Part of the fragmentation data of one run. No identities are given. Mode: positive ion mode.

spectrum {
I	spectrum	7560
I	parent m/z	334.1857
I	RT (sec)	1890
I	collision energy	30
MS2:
56.997,393
59.077,341
69.071,406
89.061,440
95.086,884
96.879,461
97.065,825
99.044,450
111.118,628
113.061,818
115.076,766
139.076,434
149.024,973
222.758,465
232.923,1000
250.934,909
}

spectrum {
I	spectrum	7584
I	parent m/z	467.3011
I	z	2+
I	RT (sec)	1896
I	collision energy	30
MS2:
73.029,104
80.056,53
82.703,40
83.915,44
87.045,128
89.061,1000
90.064,74
91.593,184
95.086,58
102.068,161
112.036,42
124.081,62
131.071,89
133.086,844
146.094,55
150.949,42
177.113,317
183.274,44
221.139,75
247.457,49
613.732,51
670.286,52
670.410,66
743.082,63
}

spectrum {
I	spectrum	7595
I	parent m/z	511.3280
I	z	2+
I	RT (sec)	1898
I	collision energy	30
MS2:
80.055,206
88.386,134
89.061,1000
91.590,273
91.595,394
99.045,156
102.068,162
103.438,125
123.473,152
133.086,682
177.112,243
185.229,136
194.867,136
208.397,144
261.980,144
304.848,154
335.305,150
486.003,168
675.066,154
}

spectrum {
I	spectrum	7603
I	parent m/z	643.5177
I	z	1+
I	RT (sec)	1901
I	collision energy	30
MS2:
57.038,22
95.086,25
105.071,31
119.087,25
132.892,27
166.874,25
171.124,24
206.191,1000
207.194,122
286.867,31
309.042,27
336.327,50
500.484,230
501.485,118
546.497,27
607.801,35
}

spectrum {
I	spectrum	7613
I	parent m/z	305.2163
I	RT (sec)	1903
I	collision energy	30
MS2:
69.071,287
70.074,35
71.050,23
111.117,1000
112.121,193
199.170,63
}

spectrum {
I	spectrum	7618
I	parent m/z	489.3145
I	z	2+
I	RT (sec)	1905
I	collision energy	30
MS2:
73.029,103
75.445,55
80.055,159
86.058,50
87.045,93
89.060,1000
91.591,124
91.596,118
99.045,71
102.068,132
107.071,56
113.515,60
124.081,57
133.086,722
177.112,125
188.437,57
210.246,61
221.139,95
229.089,59
}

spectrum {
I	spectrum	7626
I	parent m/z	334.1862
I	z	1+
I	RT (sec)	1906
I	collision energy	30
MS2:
89.060,408
95.896,292
97.065,695
99.045,298
101.060,296
111.044,347
113.060,512
115.076,437
119.086,342
124.953,322
133.087,322
139.075,319
148.891,345
149.024,964
232.924,1000
250.935,680
251.000,341
278.170,370
307.820,303
}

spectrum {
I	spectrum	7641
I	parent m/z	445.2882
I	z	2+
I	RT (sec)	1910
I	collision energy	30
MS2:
67.694,53
68.564,58
69.110,65
71.050,53
71.086,97
73.029,88
73.066,74
80.055,115
87.045,118
89.061,1000
91.593,195
93.349,55
102.068,182
111.118,73
112.171,56
124.081,114
133.086,711
134.090,70
139.111,91
155.100,135
177.113,289
203.128,683
204.131,229
221.139,99
359.027,122
547.226,67
}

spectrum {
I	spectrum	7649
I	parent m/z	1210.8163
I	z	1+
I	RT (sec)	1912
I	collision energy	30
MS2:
184.911,24
203.106,105
217.159,37
219.175,53
259.170,1000
260.174,140
304.739,23
325.316,23
338.849,24
390.023,22
415.175,30
472.340,28
556.292,27
869.295,27
}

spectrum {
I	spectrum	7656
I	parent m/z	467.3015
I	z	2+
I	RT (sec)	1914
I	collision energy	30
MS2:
71.627,43
73.029,76
80.055,43
87.045,122
89.061,1000
90.064,86
91.593,90
97.065,63
102.068,145
106.397,42
107.071,50
112.272,44
124.081,83
133.086,937
134.089,58
146.093,44
149.117,52
154.521,43
155.099,134
177.112,287
184.024,44
187.370,45
221.139,104
307.140,47
456.764,51
}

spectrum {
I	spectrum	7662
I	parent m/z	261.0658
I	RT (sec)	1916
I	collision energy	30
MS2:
72.938,86
90.949,103
108.959,51
111.044,43
113.061,57
113.964,198
118.943,159
125.961,67
128.951,49
130.979,51
131.975,100
135.946,517
136.954,165
141.959,809
144.959,69
145.967,45
153.956,541
157.124,102
158.974,125
159.947,62
159.970,1000
160.972,46
160.990,147
162.969,112
163.977,60
177.957,797
177.992,93
178.960,50
179.001,375
185.985,228
196.003,83
202.016,243
205.016,65
217.988,143
220.004,131
221.047,82
}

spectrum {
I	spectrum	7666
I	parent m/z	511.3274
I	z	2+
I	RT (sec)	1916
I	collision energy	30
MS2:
87.045,142
89.061,1000
91.592,562
129.702,158
133.086,746
177.113,348
311.986,141
378.063,136
474.255,121
795.472,153
841.328,144
}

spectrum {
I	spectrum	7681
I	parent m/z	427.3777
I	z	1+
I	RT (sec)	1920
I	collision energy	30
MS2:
57.071,323
67.055,315
85.066,305
95.086,291
113.060,492
139.112,314
203.128,1000
379.051,333
}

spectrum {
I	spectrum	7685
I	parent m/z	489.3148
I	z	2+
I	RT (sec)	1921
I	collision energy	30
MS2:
70.985,64
73.029,119
75.732,59
80.055,150
86.031,70
87.045,115
89.061,979
91.594,270
97.065,78
102.068,152
131.071,101
133.086,1000
164.103,86
166.735,70
177.113,365
199.127,104
213.610,86
221.137,81
290.114,74
341.741,91
343.309,76
380.965,89
}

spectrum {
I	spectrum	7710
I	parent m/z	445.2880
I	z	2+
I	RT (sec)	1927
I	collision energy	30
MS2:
64.539,56
69.071,64
71.086,49
73.029,90
77.213,61
80.055,107
87.045,145
89.061,1000
90.144,59
91.058,138
91.590,74
91.595,102
93.293,53
94.924,57
95.848,58
97.066,89
102.068,180
109.065,60
109.102,84
111.118,81
131.071,65
133.086,972
139.113,94
146.094,74
177.113,230
185.117,65
203.129,681
204.132,152
239.150,75
359.030,209
360.028,72
418.539,62
443.172,65
695.636,60
793.643,64
833.836,72
}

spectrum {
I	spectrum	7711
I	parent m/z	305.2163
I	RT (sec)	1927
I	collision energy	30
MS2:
69.071,290
70.074,34
71.050,24
111.117,1000
112.121,191
199.170,68
200.173,25
}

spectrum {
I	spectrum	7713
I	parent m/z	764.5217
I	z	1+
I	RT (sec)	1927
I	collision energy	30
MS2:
64.989,459
69.071,574
81.071,944
95.086,856
109.102,440
138.877,592
237.952,439
323.834,517
337.271,890
441.241,604
623.501,1000
653.040,502
655.568,621
}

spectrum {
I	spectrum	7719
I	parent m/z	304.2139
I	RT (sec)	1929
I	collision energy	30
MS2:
69.071,257
71.050,22
111.117,1000
112.121,83
199.170,74
}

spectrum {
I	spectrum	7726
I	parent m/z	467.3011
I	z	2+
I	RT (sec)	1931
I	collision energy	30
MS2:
69.988,41
71.701,45
73.029,106
80.055,63
87.045,143
89.061,1000
91.591,141
95.161,43
95.499,48
99.045,51
102.068,82
107.072,43
115.076,45
124.081,100
131.070,45
133.086,836
151.059,46
155.099,104
177.113,260
195.343,43
221.141,44
253.942,50
344.779,48
363.536,52
404.329,56
611.358,52
}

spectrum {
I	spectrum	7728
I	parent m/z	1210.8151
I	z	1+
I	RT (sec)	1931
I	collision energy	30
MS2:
85.029,490
107.029,171
145.960,179
163.112,256
192.817,137
219.175,892
221.117,1000
415.176,291
471.240,185
491.753,184
527.309,176
543.296,175
563.227,294
619.295,272
691.345,691
719.295,175
731.420,189
747.412,361
748.410,281
768.207,182
803.470,583
804.472,406
833.611,171
}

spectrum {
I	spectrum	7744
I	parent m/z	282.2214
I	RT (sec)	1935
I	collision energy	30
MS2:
81.070,54
86.963,46
101.872,44
127.145,43
151.029,61
174.975,55
223.063,57
224.841,52
225.044,129
270.972,45
282.222,1000
}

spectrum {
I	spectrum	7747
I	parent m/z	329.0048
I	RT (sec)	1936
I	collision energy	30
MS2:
98.985,1000
116.995,33
159.042,70
160.917,20
174.992,96
176.989,55
184.970,82
264.986,27
}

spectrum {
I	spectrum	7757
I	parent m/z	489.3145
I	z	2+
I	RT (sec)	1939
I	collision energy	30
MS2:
69.194,67
73.029,79
80.055,115
87.045,151
89.061,1000
90.064,70
91.591,268
97.065,99
102.068,116
107.071,89
107.588,58
133.086,998
134.089,60
140.078,61
144.649,57
177.113,299
199.125,93
}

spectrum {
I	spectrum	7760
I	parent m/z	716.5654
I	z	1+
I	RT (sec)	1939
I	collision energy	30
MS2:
76.099,117
130.111,131
152.039,130
184.074,611
208.207,1000
585.114,151
}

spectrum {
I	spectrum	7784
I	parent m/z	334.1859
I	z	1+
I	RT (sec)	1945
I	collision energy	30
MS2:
57.034,352
97.065,716
99.045,472
101.060,912
111.081,501
111.117,570
113.060,1000
149.024,751
160.195,451
232.924,596
250.933,595
}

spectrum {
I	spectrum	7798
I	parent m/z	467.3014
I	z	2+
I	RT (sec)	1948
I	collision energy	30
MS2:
68.394,34
73.029,84
75.684,33
75.830,34
79.327,37
79.742,34
80.055,51
81.222,35
85.675,32
87.045,115
89.060,1000
90.064,48
91.594,165
102.068,113
107.071,37
108.786,42
123.081,35
131.070,39
133.086,822
134.090,39
138.600,40
141.445,47
149.117,49
155.099,97
155.601,40
177.112,303
181.400,47
194.897,39
199.126,63
221.140,55
265.612,42
278.328,39
296.821,44
309.562,49
348.827,51
628.687,43
}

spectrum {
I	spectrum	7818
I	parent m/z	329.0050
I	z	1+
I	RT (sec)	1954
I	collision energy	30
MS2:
98.985,1000
116.995,26
159.042,45
174.992,92
176.990,40
184.970,94
264.987,22
}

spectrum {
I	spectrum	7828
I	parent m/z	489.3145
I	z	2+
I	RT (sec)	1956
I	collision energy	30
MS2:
73.029,94
80.055,122
84.185,65
87.045,142
89.061,1000
91.591,156
91.596,136
95.839,68
97.606,86
99.045,74
102.068,212
124.082,68
133.086,909
134.090,74
136.836,64
142.088,70
152.187,63
164.007,64
164.105,81
177.112,322
199.126,124
242.481,70
265.245,88
268.061,84
289.319,101
503.078,76
512.292,73
517.422,72
568.471,68
630.510,91
687.835,82
854.283,78
895.526,99
}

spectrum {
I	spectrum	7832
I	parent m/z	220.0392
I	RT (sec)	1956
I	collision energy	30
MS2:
59.050,501
87.045,668
89.061,321
90.108,303
101.060,497
115.075,377
118.943,360
125.962,377
135.945,506
136.954,795
153.956,503
155.032,633
161.133,413
175.149,372
177.957,493
201.165,464
205.159,1000
}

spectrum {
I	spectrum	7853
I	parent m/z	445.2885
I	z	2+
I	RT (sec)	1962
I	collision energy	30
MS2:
65.121,53
70.539,63
71.086,120
73.029,89
80.055,81
81.070,76
87.045,111
89.061,1000
91.058,67
91.592,458
99.045,65
102.068,136
111.117,103
124.082,144
133.086,727
139.111,76
155.100,69
164.302,69
169.087,105
177.113,269
203.128,414
228.888,60
259.087,70
340.113,68
349.108,80
359.028,167
454.202,75
}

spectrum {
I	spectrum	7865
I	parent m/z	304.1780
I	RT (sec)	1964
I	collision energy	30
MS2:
69.071,278
71.050,23
111.117,1000
112.121,84
199.170,72
}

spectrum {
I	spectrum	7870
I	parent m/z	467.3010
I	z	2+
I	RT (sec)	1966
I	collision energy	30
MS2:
68.309,37
73.029,82
73.066,58
80.055,120
87.045,154
89.061,1000
90.064,82
91.591,74
102.068,138
117.415,37
124.081,104
133.086,791
146.094,47
149.118,47
155.100,49
176.655,45
177.113,313
221.139,66
239.149,52
239.883,47
281.616,45
283.176,59
319.839,56
463.993,44
922.362,48
}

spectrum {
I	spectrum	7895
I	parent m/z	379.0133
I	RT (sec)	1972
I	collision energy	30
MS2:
89.061,693
97.065,405
99.045,371
109.102,387
123.080,435
133.086,879
236.878,505
251.047,930
254.891,1000
276.873,529
278.927,548
296.935,762
333.401,340
335.099,463
337.975,579
}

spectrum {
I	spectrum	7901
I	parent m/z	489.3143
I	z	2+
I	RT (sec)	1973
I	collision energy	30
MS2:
73.029,77
80.056,126
87.045,164
89.061,1000
91.591,62
91.595,57
91.833,42
99.045,54
102.068,110
111.839,59
115.076,44
121.851,54
123.117,48
124.081,77
133.086,910
146.095,55
155.099,108
177.112,365
199.126,70
221.138,164
295.863,50
501.376,52
868.639,51
954.106,66
}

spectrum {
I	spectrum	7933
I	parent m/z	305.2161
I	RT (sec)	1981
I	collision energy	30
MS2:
69.071,304
70.074,34
71.050,23
111.117,1000
112.121,191
199.170,68
200.174,21
}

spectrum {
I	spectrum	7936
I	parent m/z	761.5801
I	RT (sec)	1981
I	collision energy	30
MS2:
86.097,73
125.000,25
184.074,1000
185.077,271
186.078,161
}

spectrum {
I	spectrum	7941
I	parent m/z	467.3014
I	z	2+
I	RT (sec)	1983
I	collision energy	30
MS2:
68.777,30
73.029,91
73.066,39
80.055,87
80.557,38
87.033,34
87.045,85
89.060,1000
91.591,84
97.065,35
102.068,134
111.223,41
123.833,35
124.081,106
133.086,686
136.988,36
147.235,33
155.099,72
164.104,52
175.097,51
177.112,214
178.211,40
184.478,35
196.320,38
199.125,41
201.894,45
221.139,47
478.198,41
508.871,43
}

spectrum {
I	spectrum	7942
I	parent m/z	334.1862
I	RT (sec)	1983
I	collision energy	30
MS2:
57.034,349
82.024,378
89.061,400
95.086,466
97.065,717
101.060,883
109.066,461
113.060,1000
115.076,918
133.086,503
149.024,810
169.087,496
315.107,404
324.339,512
}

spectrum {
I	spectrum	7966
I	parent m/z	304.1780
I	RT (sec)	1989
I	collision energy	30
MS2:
69.071,259
111.117,1000
112.121,83
199.170,80
}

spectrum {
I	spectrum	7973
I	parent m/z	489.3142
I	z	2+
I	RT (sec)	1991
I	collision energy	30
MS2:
73.029,47
73.066,64
78.872,40
80.055,72
87.045,116
89.061,1000
91.590,76
91.596,99
97.065,54
102.068,104
107.070,71
109.065,49
111.255,48
124.080,53
131.071,62
133.086,845
134.090,81
137.578,43
164.105,65
177.112,258
237.704,52
243.239,45
246.994,47
260.951,46
407.373,60
439.009,67
463.577,41
752.347,53
764.111,53
798.436,75
}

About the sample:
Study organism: Reticulitermes speratus
MS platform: Q Exactive
Sample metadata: isolate: KF_MT552; organism: Reticulitermes speratus; tissue: King food
Accession: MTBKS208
